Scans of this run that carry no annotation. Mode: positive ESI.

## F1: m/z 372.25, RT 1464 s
340.115 100
341.072 12
217.943 11
366.231 8
271.901 7
187.021 6
258.153 4
288.025 3
229.872 3
297.836 3
192.853 3
362.837 2
365.095 2
258.960 2
246.068 2
298.978 1
216.005 1
145.031 1
183.020 1

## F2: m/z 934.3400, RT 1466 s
655.127 100
874.178 30
900.883 25
873.164 22
892.208 21
520.392 19
311.033 16
876.969 14
860.214 10
915.665 9
339.029 9
486.338 9
842.020 6

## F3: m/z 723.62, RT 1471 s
469.222 100
495.367 37
497.226 21
467.136 6
508.265 6
466.499 5
236.961 4
504.932 4
498.289 3
284.957 3
536.064 3
470.299 3
496.302 3
704.792 2
501.182 2

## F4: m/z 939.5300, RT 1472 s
659.481 100
657.473 52
683.412 32
685.387 17
660.354 14
658.750 10
777.592 9
661.189 9
684.592 3
613.917 2
686.431 2
612.536 1
574.532 1

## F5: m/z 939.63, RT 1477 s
939.640 100
659.473 56
657.588 24
683.449 18
777.605 8
660.411 8
685.469 8
661.226 4
658.586 1
684.376 1
662.314 1
574.489 1
541.336 1
852.297 1

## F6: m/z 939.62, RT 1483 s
939.623 100
659.529 53
657.594 28
683.487 19
661.258 8
660.386 8
685.372 7
777.467 6
658.854 3
662.338 2
574.232 1
629.388 1
613.756 1
684.463 1
686.622 1
853.467 1
542.553 1
614.868 1
852.253 1
656.513 1
541.462 1

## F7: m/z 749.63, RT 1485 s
495.234 100
496.120 8
437.113 2

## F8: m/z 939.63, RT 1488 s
659.454 100
657.509 39
660.355 26
683.414 25
661.184 22
685.349 14
777.567 9
658.581 7
662.132 3
573.182 3
541.330 2
613.950 2
629.292 2
574.409 1
852.577 1
686.376 1

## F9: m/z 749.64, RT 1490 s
495.248 100
496.250 11
473.249 2

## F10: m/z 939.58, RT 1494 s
659.456 100
657.424 35
683.397 23
660.306 23
661.194 18
685.452 13
777.562 13
613.719 3
541.298 2
573.316 2
542.320 2
658.372 1
852.137 1
686.336 1
587.159 1
911.134 1
684.681 1
662.160 1

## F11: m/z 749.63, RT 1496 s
495.161 100
496.315 22
502.474 3
479.455 2
467.364 2
585.411 2

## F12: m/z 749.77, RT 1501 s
495.228 100
496.260 10
501.844 5
480.224 5
494.410 4
479.207 3

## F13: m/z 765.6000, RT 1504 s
495.274 100
763.844 42
496.101 33
511.255 31
510.208 17
479.083 12
464.397 12
600.837 11
474.230 10

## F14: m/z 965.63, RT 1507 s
685.294 100
683.328 88
686.321 44
684.400 33
682.687 4
687.168 4
639.178 4
693.344 4
577.458 3
839.231 3
803.202 3
915.394 3
600.173 3
766.422 3

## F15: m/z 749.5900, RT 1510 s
495.162 100
496.115 28
521.077 7
340.291 5
469.029 4
523.068 4
509.230 3

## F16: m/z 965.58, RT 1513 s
683.250 100
685.383 99
686.408 27
684.286 25
933.153 8
606.748 7
822.077 5
905.470 4
896.119 3

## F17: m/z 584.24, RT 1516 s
492.111 100
504.107 82
490.944 18
399.217 17
359.787 11
298.985 11
363.899 10
197.021 9
427.242 9
474.061 9
259.036 8
325.009 8
238.088 7
566.953 7
446.087 7
547.081 6
357.192 6
438.049 5
566.181 5
223.233 4
412.049 4
505.130 3
520.518 3
258.207 2

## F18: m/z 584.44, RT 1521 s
492.094 100
504.217 70
491.235 41
520.668 33
352.152 25
403.261 23
447.189 21
325.033 18
566.347 16
438.209 16
391.199 15
370.333 14
307.942 13
312.228 13
285.712 11
525.376 11
300.091 11
431.211 10
569.051 9
373.301 9
437.485 8
340.337 8
425.985 8
180.023 6
361.270 6
375.984 6
530.028 6
377.114 6
238.863 6
565.260 6
271.215 5
177.125 5
408.745 5
380.312 5
283.144 5
184.186 4

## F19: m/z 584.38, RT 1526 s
504.163 100
352.177 34
492.168 34
491.123 30
438.171 24
465.173 17
443.169 16
566.297 16
565.217 13
285.988 11
411.867 9
440.281 9
207.209 9
377.271 8
378.152 8
403.011 7
220.849 7
390.853 6
476.225 6
364.899 6
325.010 6
208.802 6
543.541 5
247.000 5
299.055 5
333.966 5
464.275 5
428.721 5
527.173 5
271.148 5
337.979 5
501.806 5
399.340 4
389.934 4
307.158 4
363.177 4

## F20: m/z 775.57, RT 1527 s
495.237 100
521.224 37
496.232 21
739.238 9
356.043 5
463.284 4
522.365 3
692.848 3

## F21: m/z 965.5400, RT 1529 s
685.191 100
683.263 95
684.211 55
686.371 40
655.135 34
906.418 20
946.939 19
822.055 18
657.250 16
937.379 16
902.085 14
752.311 13
904.533 12
935.639 10
918.426 8
886.028 6

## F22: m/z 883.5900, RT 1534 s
657.334 100
629.344 43
658.407 17
721.332 10
630.288 8
722.370 3
596.107 1
864.170 1
776.306 1
605.344 1

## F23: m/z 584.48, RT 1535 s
504.333 100
492.104 84
351.996 49
478.237 38
390.989 30
170.959 26
521.256 25
566.309 25
389.045 24
555.986 22
309.022 19
359.104 18
491.182 18
357.997 17
195.940 17
328.150 17
517.255 16
559.284 16
569.177 15
570.123 15
519.150 15
248.967 15
202.789 12
437.947 12
497.099 12
310.094 12
289.812 12
296.328 12
190.906 12
248.084 12
209.160 11
364.765 11
505.320 11
324.984 11
436.750 11
300.897 11

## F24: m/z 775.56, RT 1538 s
495.359 100
521.323 31
496.359 8

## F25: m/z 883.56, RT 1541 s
657.319 100
629.311 36
658.334 22
630.385 6
722.376 3
721.498 2
529.237 2
866.164 2
836.423 1
796.296 1

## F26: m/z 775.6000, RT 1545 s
495.434 100
521.312 36
496.381 6
535.525 1
493.528 1

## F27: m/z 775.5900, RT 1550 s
775.583 100
495.365 62
493.527 21
521.339 16
523.369 7
496.477 4
473.938 1
264.773 1
508.733 1
522.560 1

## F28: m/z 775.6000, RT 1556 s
493.457 100
495.353 58
523.336 36
521.351 17
496.441 4
494.451 4

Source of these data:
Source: Moorea producens
Instrument: TEMPUS TOF
Preparation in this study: Biomass extracted with CH2Cl2:MeOH 2:1, dried; UHPLC C18 reversed phase, ESI positive mode Q-TOF MS/MS; 3.3 µg injected.
Run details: material: cyanobacterial crude extract; extract: dichloromethane:methanol 2:1; strain: 3L
Study: Comparative genomics - PNAS - Moorea
